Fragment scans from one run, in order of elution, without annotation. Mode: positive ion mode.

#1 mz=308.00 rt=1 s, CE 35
major, >33%: [243.93 / 265.87 / 279.85 / 307.99]
moderate, 8-33%: [201.87 / 244.90]
minor, <8%: [208.00 / 289.94 / 290.90]

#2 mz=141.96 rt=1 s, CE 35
major, >33%: [141.82]
moderate, 8-33%: [97.80]
minor, <8%: [113.82 / 121.48 / 123.91 / 130.23]

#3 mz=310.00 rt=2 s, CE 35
major, >33%: [245.86 / 267.81 / 281.85 / 309.90]
moderate, 8-33%: [203.92 / 244.07]
minor, <8%: [113.96 / 246.99 / 268.90 / 292.05]

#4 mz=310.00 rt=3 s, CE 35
major, >33%: [245.88 / 267.84 / 281.91 / 309.90]
moderate, 8-33%: [203.81 / 243.92]
minor, <8%: [113.97 / 201.74 / 247.02 / 292.07]

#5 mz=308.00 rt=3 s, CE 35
major, >33%: [243.92 / 265.86 / 279.91 / 307.94]
moderate, 8-33%: [201.87 / 245.01]
minor, <8%: [207.92 / 209.02 / 290.05]

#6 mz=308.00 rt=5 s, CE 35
major, >33%: [243.91 / 265.78 / 279.96 / 307.89]
moderate, 8-33%: [201.85]
minor, <8%: [208.93 / 245.07 / 289.97 / 290.95]

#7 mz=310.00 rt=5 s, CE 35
major, >33%: [267.85 / 282.00 / 309.90]
moderate, 8-33%: [203.87 / 243.93 / 245.95 / 292.00]
minor, <8%: [113.85 / 245.16 / 268.91]

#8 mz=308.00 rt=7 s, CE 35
major, >33%: [243.88 / 265.82 / 279.86 / 307.96]
moderate, 8-33%: [201.80]
minor, <8%: [208.90 / 244.98 / 266.79 / 290.06 / 290.95]

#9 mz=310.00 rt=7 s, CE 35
major, >33%: [245.95 / 267.90 / 281.90 / 309.90]
moderate, 8-33%: [113.88 / 244.06]
minor, <8%: [202.00 / 203.84 / 246.99 / 291.92]

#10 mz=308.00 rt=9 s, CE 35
major, >33%: [243.92 / 265.81 / 279.86 / 307.90]
moderate, 8-33%: [201.97 / 244.96 / 290.05]
minor, <8%: [208.98 / 266.98]

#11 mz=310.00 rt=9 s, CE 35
major, >33%: [267.80 / 281.85 / 309.94]
moderate, 8-33%: [203.88 / 244.02 / 245.94]
minor, <8%: [113.92 / 247.02 / 291.89]

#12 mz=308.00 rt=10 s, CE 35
major, >33%: [243.93 / 265.92 / 279.94 / 307.94]
moderate, 8-33%: [201.86]
minor, <8%: [208.15 / 244.92 / 290.04 / 290.91]

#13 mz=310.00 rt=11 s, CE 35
major, >33%: [267.84 / 281.99 / 309.89]
moderate, 8-33%: [203.83 / 243.92 / 245.92]
minor, <8%: [113.97 / 201.90 / 247.03 / 292.04]

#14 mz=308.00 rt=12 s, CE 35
major, >33%: [243.95 / 265.83 / 279.91 / 307.97]
moderate, 8-33%: [201.87 / 244.92 / 290.02]
minor, <8%: [208.00 / 290.99]

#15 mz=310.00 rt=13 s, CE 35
major, >33%: [245.96 / 267.81 / 281.90 / 309.85]
moderate, 8-33%: [113.86 / 203.81 / 243.95]
minor, <8%: [201.94 / 268.89 / 291.96]

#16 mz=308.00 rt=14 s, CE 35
major, >33%: [243.92 / 265.81 / 279.89 / 307.94]
moderate, 8-33%: [201.90 / 245.00]
minor, <8%: [290.07]

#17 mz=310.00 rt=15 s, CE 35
major, >33%: [267.84 / 281.98 / 309.94]
moderate, 8-33%: [203.84 / 243.92 / 245.92]
minor, <8%: [113.95 / 268.90 / 291.94]

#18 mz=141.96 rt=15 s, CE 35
major, >33%: [141.83]
moderate, 8-33%: [97.87 / 123.92]
minor, <8%: [113.80 / 121.40 / 130.34]

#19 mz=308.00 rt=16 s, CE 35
major, >33%: [243.95 / 265.88 / 279.92 / 308.04]
moderate, 8-33%: [201.92]
minor, <8%: [174.86 / 209.11 / 245.06 / 289.99 / 290.93]

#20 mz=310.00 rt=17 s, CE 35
major, >33%: [245.91 / 267.84 / 281.86 / 309.93]
moderate, 8-33%: [203.87 / 243.94]
minor, <8%: [113.98 / 207.89 / 268.86 / 292.07]

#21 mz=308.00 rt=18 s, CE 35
major, >33%: [243.95 / 265.83 / 279.90 / 307.90]
moderate, 8-33%: [201.91 / 245.04]
minor, <8%: [208.07 / 209.04 / 290.11 / 291.06]

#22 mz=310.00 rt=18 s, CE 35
major, >33%: [267.87 / 281.91 / 309.91]
moderate, 8-33%: [203.87 / 243.91 / 245.97]
minor, <8%: [113.89 / 292.00]

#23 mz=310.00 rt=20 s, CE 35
major, >33%: [267.85 / 281.92 / 309.86]
moderate, 8-33%: [244.03 / 245.96]
minor, <8%: [113.87 / 203.86 / 246.98 / 292.05]

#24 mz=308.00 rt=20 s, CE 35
major, >33%: [243.93 / 265.85 / 279.89 / 307.86]
moderate, 8-33%: [201.91 / 244.96 / 290.05]

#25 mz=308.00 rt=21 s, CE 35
major, >33%: [243.98 / 265.90 / 279.92 / 308.01]
moderate, 8-33%: [201.84]
minor, <8%: [174.83 / 208.12 / 208.96 / 244.89 / 290.00]

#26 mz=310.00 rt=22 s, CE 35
major, >33%: [267.82 / 281.91 / 309.90]
moderate, 8-33%: [203.83 / 244.02 / 245.95]
minor, <8%: [113.83 / 291.85]

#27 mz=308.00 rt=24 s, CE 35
major, >33%: [243.91 / 265.83 / 279.93 / 307.95]
moderate, 8-33%: [201.86 / 244.98]
minor, <8%: [280.94 / 290.01 / 291.09]

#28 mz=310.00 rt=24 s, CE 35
major, >33%: [245.95 / 267.85 / 281.96 / 309.93]
moderate, 8-33%: [203.94 / 243.96]
minor, <8%: [113.97 / 208.94 / 246.92 / 292.05]

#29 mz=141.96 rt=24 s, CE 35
major, >33%: [141.75]
moderate, 8-33%: [97.80]
minor, <8%: [113.94 / 121.41 / 123.91 / 130.36]

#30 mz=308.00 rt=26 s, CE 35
major, >33%: [243.92 / 265.87 / 279.96 / 307.94]
moderate, 8-33%: [201.89]
minor, <8%: [209.03 / 244.92 / 290.05]

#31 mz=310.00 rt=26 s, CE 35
major, >33%: [267.91 / 281.88 / 309.90]
moderate, 8-33%: [203.85 / 243.96 / 246.00]
minor, <8%: [114.01 / 201.91 / 245.30 / 291.94]

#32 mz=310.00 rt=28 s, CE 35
major, >33%: [267.89 / 281.95 / 309.93]
moderate, 8-33%: [244.00 / 245.90]
minor, <8%: [113.95 / 201.83 / 203.84 / 247.07 / 291.96]

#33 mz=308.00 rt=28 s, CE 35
major, >33%: [243.90 / 265.84 / 279.90 / 307.91]
moderate, 8-33%: [201.81 / 244.97]
minor, <8%: [209.06 / 289.95]

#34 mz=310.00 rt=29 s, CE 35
major, >33%: [267.80 / 281.95 / 309.92]
moderate, 8-33%: [244.02 / 245.94]
minor, <8%: [113.98 / 203.94]

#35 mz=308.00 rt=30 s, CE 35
major, >33%: [243.94 / 279.92 / 307.94]
moderate, 8-33%: [201.83 / 265.80 / 290.13]
minor, <8%: [208.01 / 208.93 / 244.92]

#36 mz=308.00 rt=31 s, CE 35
major, >33%: [243.98 / 265.84 / 279.92 / 307.91]
moderate, 8-33%: [201.84 / 289.99]
minor, <8%: [208.03 / 244.97 / 290.95]

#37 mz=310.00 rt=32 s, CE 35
major, >33%: [245.90 / 267.79 / 281.88 / 309.84]
moderate, 8-33%: [203.76 / 243.95]
minor, <8%: [113.88 / 201.83 / 247.03 / 291.99]

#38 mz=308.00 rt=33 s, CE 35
major, >33%: [243.91 / 265.81 / 279.90 / 307.91]
moderate, 8-33%: [201.90 / 244.93]
minor, <8%: [207.93 / 208.95 / 290.06]

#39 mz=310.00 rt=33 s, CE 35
major, >33%: [281.93 / 309.96]
moderate, 8-33%: [243.93 / 245.93 / 267.88]
minor, <8%: [113.88 / 201.88 / 203.92 / 247.02 / 292.06]

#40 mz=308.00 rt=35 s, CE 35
major, >33%: [243.92 / 265.83 / 279.94 / 307.92]
moderate, 8-33%: [201.92 / 244.94]
minor, <8%: [207.96 / 209.02 / 289.97 / 290.88]

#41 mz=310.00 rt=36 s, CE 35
major, >33%: [245.79 / 267.88 / 281.94 / 309.94]
moderate, 8-33%: [203.93 / 243.89]
minor, <8%: [113.88 / 209.03 / 246.86 / 292.07]

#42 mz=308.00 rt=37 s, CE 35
major, >33%: [243.89 / 265.86 / 279.86 / 307.90]
moderate, 8-33%: [201.90 / 290.12]
minor, <8%: [209.03 / 244.94 / 290.98]

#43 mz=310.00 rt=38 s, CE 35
major, >33%: [267.90 / 281.92 / 309.89]
moderate, 8-33%: [203.91 / 243.85 / 245.97]
minor, <8%: [113.91 / 245.17 / 246.81 / 292.06]

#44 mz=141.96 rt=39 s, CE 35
major, >33%: [141.79]
moderate, 8-33%: [97.83]
minor, <8%: [113.78 / 121.43 / 123.86 / 130.24]

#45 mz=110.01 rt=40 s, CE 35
major, >33%: [109.77]
moderate, 8-33%: [89.28]
minor, <8%: [65.79 / 98.25]

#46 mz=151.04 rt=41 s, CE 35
major, >33%: [109.89]

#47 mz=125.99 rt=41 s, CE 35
major, >33%: [84.71 / 125.79]

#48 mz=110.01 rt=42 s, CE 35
major, >33%: [109.75]
minor, <8%: [65.75 / 81.77 / 89.41 / 96.06]

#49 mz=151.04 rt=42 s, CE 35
major, >33%: [109.80]

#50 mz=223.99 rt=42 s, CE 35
major, >33%: [182.86]
moderate, 8-33%: [200.85]

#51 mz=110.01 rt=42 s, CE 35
major, >33%: [67.71 / 81.44 / 83.86 / 91.06 / 94.93]
moderate, 8-33%: [69.84 / 82.68 / 95.91 / 100.10 / 102.71]

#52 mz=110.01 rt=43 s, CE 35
major, >33%: [109.79]
minor, <8%: [65.82 / 89.40]

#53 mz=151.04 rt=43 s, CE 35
major, >33%: [109.91]

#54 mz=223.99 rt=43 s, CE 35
major, >33%: [182.82]
moderate, 8-33%: [200.84]

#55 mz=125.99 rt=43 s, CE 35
major, >33%: [84.74 / 125.74]

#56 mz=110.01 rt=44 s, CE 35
major, >33%: [109.78]
minor, <8%: [65.81 / 81.75 / 89.39]

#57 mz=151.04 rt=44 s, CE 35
major, >33%: [109.78]
minor, <8%: [150.93]

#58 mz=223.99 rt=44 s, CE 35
major, >33%: [182.86]
moderate, 8-33%: [200.77]

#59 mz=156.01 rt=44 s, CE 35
major, >33%: [109.77]

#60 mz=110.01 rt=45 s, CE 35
major, >33%: [109.81]
minor, <8%: [65.79 / 89.33]

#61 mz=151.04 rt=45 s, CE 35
major, >33%: [109.80]

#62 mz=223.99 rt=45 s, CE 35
major, >33%: [182.86]
moderate, 8-33%: [200.75]

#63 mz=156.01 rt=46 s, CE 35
major, >33%: [109.84]
moderate, 8-33%: [155.88]
minor, <8%: [127.77]

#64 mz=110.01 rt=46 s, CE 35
major, >33%: [109.76]
minor, <8%: [65.78 / 81.90 / 89.37]

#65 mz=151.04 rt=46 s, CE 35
major, >33%: [109.77]
minor, <8%: [127.88]

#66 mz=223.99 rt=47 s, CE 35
major, >33%: [182.84]
moderate, 8-33%: [177.85 / 200.82 / 223.91]

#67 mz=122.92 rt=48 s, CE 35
major, >33%: [122.71]
minor, <8%: [94.90 / 111.08 / 114.04]

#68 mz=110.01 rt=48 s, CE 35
major, >33%: [109.80]
minor, <8%: [65.74 / 81.84 / 89.38 / 100.97]

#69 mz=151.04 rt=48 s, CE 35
major, >33%: [109.80]

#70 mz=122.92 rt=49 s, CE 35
major, >33%: [122.86]

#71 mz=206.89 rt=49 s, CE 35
major, >33%: [122.80]

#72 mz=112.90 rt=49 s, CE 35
major, >33%: [112.68]
minor, <8%: [82.96 / 92.06 / 94.96 / 95.89]

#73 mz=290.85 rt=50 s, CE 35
major, >33%: [206.74]

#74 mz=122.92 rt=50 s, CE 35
major, >33%: [122.72]
minor, <8%: [105.08 / 113.49]

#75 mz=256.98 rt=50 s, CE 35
major, >33%: [166.77]
moderate, 8-33%: [196.73]

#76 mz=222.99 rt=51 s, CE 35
major, >33%: [222.85]
moderate, 8-33%: [204.95]
minor, <8%: [205.90]

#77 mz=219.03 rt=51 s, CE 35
major, >33%: [90.00 / 189.22]

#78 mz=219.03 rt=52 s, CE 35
major, >33%: [112.72 / 189.11 / 218.91]
moderate, 8-33%: [200.88]

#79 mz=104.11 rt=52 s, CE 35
major, >33%: [85.81 / 86.79 / 103.93]

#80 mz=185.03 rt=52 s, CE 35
major, >33%: [166.86]
moderate, 8-33%: [167.88]

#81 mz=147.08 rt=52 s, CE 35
major, >33%: [129.87]
moderate, 8-33%: [146.92]

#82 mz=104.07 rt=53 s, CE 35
major, >33%: [85.82 / 86.85 / 103.87]

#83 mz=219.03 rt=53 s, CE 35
major, >33%: [71.96 / 170.20 / 189.08 / 191.19 / 218.96]
moderate, 8-33%: [201.09]

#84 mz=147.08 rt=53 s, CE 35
major, >33%: [129.81]
moderate, 8-33%: [146.84]

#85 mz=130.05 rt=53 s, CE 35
major, >33%: [129.86]
moderate, 8-33%: [83.81]
minor, <8%: [101.89]

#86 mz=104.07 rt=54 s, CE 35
major, >33%: [85.95 / 86.83 / 103.86]

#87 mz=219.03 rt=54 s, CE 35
major, >33%: [130.05 / 155.00 / 183.81 / 201.27 / 201.92 / 219.00]
moderate, 8-33%: [71.84 / 85.66 / 134.17 / 191.22]

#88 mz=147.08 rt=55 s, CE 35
major, >33%: [129.85]
moderate, 8-33%: [146.90]

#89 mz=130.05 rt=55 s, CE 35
major, >33%: [129.81]
moderate, 8-33%: [83.78]
minor, <8%: [101.95]

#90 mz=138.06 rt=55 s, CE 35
major, >33%: [137.89]

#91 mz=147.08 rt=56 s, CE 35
major, >33%: [129.81]
moderate, 8-33%: [146.87]

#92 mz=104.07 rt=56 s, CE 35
major, >33%: [85.80 / 86.76 / 103.84]

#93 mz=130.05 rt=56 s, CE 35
major, >33%: [129.83]
moderate, 8-33%: [83.82]
minor, <8%: [101.88]

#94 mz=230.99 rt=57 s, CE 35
major, >33%: [69.91 / 101.80 / 129.03 / 172.58 / 188.05]

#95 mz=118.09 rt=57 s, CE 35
major, >33%: [71.81]
minor, <8%: [117.93]

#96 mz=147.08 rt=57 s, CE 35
major, >33%: [129.82]
moderate, 8-33%: [146.90]

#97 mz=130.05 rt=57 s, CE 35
major, >33%: [129.84]
moderate, 8-33%: [83.82]
minor, <8%: [101.84]

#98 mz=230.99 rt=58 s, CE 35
major, >33%: [194.96 / 213.26 / 214.17 / 222.18]
moderate, 8-33%: [69.82 / 128.86 / 177.27 / 230.84]

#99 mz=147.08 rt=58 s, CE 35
major, >33%: [129.85]
moderate, 8-33%: [146.90]

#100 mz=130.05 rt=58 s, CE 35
major, >33%: [129.86]
moderate, 8-33%: [83.81]
minor, <8%: [101.83]

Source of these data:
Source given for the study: Solanum lycopersicum
Mass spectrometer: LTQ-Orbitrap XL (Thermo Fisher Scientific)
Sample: isolate: KTP001; dev stage: stage 3 fruit; organism: Solanum lycopersicum; tissue: fruit
Title: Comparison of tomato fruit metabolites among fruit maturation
